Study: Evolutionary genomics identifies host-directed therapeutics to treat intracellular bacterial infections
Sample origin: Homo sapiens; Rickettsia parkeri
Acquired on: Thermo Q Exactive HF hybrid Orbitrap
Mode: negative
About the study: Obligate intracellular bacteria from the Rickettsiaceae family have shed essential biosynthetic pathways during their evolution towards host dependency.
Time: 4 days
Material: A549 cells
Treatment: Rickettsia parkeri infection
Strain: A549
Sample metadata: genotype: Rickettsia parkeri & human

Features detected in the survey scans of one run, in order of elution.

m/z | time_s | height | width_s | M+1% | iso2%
241.968 | 125 | 4.1e5 | 8 | - | -
241.826 | 125 | 3.0e5 | 4 | - | -
273.827 | 125 | 1.1e5 | 5 | - | -
134.865 | 125 | 5.3e5 | 45 | - | -
136.863 | 125 | 2.1e5 | 61 | - | -
316.921 | 126 | 7.4e5 | 23 | - | -
90.988 | 126 | 2.3e5 | 12 | - | -
148.970 | 126 | 1.5e5 | 22 | - | -
91.005 | 126 | 1.3e5 | 7 | - | -
202.929 | 127 | 1.2e5 | 22 | - | -
214.823 | 128 | 2.0e5 | 12 | - | -
204.932 | 128 | 1.4e5 | 33 | - | -
241.972 | 128 | 3.3e5 | 7 | - | -
155.866 | 128 | 1.2e5 | 17 | - | -
214.892 | 128 | 1.1e5 | 10 | - | -
241.887 | 129 | 2.2e5 | 30 | - | -
332.895 | 129 | 1.4e5 | 18 | - | -
228.904 | 129 | 1.1e5 | 6 | - | -
311.857 | 129 | 1.3e5 | 19 | - | -
186.906 | 129 | 1.1e5 | 18 | - | -
178.834 | 130 | 1.3e5 | 15 | - | -
309.860 | 130 | 3.6e5 | 28 | - | -
162.940 | 130 | 3.2e5 | 31 | - | -
149.913 | 130 | 2.8e5 | 30 | - | -
153.868 | 130 | 2.1e5 | 25 | - | -
252.916 | 130 | 1.0e5 | 7 | - | -
226.824 | 131 | 7.1e5 | 21 | - | -
103.920 | 131 | 6.8e5 | 4 | - | -
276.868 | 131 | 6.0e5 | 14 | - | -
134.895 | 131 | 4.3e5 | 23 | - | -
60.475 | 131 | 4.2e5 | 17 | - | -
60.476 | 131 | 3.5e5 | 17 | - | -
336.879 | 131 | 3.2e5 | 11 | - | -
244.897 | 131 | 3.1e5 | 18 | - | -
62.985 | 131 | 2.4e5 | 30 | - | -
265.912 | 131 | 2.3e5 | 30 | - | -
278.865 | 131 | 2.2e5 | 8 | - | -
193.911 | 131 | 1.9e5 | 17 | - | -
379.866 | 131 | 1.9e5 | 32 | - | -
159.887 | 131 | 1.7e5 | 15 | - | -
220.834 | 131 | 1.6e5 | 22 | - | -
136.892 | 131 | 1.4e5 | 14 | - | -
269.906 | 131 | 1.3e5 | 7 | - | -
246.895 | 131 | 1.3e5 | 7 | - | -
286.897 | 131 | 1.2e5 | 12 | - | -
213.917 | 131 | 3.2e5 | 30 | - | -
253.843 | 131 | 2.2e5 | 15 | - | -
259.877 | 131 | 1.8e5 | 12 | - | -
245.903 | 131 | 1.7e5 | 26 | - | -
246.927 | 131 | 1.4e5 | 23 | - | -
234.856 | 131 | 1.4e5 | 30 | - | -
296.072 | 131 | 9.9e4 | 15 | - | -
247.853 | 131 | 1.2e5 | 13 | - | -
161.913 | 132 | 4.9e5 | 20 | - | -
214.820 | 132 | 1.6e5 | 3 | - | -
180.033 | 132 | 1.5e5 | 10 | - | -
243.967 | 132 | 1.0e5 | 8 | - | -
251.846 | 132 | 1.1e6 | 19 | - | -
304.079 | 132 | 3.8e5 | 6 | 15 | -
303.887 | 132 | 1.3e5 | 7 | - | -
61.979 | 134 | 1.1e6 | 3 | - | -
61.991 | 134 | 2.0e5 | 4 | - | -
61.990 | 135 | 4.1e5 | 5 | - | -
241.833 | 135 | 3.2e5 | 3 | - | -
114.020 | 135 | 1.9e5 | 26 | - | -
61.979 | 135 | 1.2e6 | 3 | - | -
146.934 | 135 | 1.5e5 | 3 | - | -
214.824 | 135 | 1.5e5 | 6 | - | -
175.097 | 135 | 1.1e5 | 6 | - | -
292.024 | 136 | 1.4e5 | 7 | - | -
215.886 | 136 | 9.9e4 | 4 | - | -
61.979 | 136 | 8.3e5 | 2 | - | -
61.997 | 136 | 9.9e5 | 4 | - | -
213.889 | 136 | 1.7e5 | 4 | - | -
173.045 | 136 | 1.0e5 | 5 | - | -
91.020 | 137 | 2.4e5 | 11 | - | -
131.035 | 138 | 3.2e5 | 11 | - | -
87.045 | 138 | 1.8e5 | 10 | - | -
355.970 | 138 | 1.5e5 | 10 | - | -
191.855 | 140 | 3.9e5 | 9 | - | -
185.866 | 140 | 2.7e5 | 8 | - | -
353.970 | 140 | 1.2e5 | 8 | - | -
196.811 | 140 | 1.1e5 | 24 | - | -
188.861 | 140 | 1.0e5 | 6 | - | -
255.990 | 140 | 9.9e4 | 9 | - | -
141.868 | 140 | 3.4e5 | 9 | - | -
144.067 | 141 | 1.7e5 | 5 | - | -
259.037 | 141 | 1.5e5 | 7 | - | -
171.012 | 141 | 6.2e5 | 9 | - | -
119.947 | 142 | 3.4e5 | 8 | - | -
87.009 | 143 | 5.3e5 | 43 | - | -
197.093 | 143 | 3.6e5 | 20 | - | -
157.051 | 143 | 1.3e5 | 13 | - | -
188.933 | 143 | 1.2e5 | 29 | - | -
256.822 | 143 | 1.2e5 | 9 | - | -
299.866 | 143 | 1.0e5 | 11 | - | -
259.816 | 143 | 4.8e5 | 12 | - | -
134.047 | 143 | 2.8e5 | 76 | - | -
180.900 | 143 | 2.2e5 | 28 | - | -
316.058 | 143 | 2.1e5 | 8 | - | -
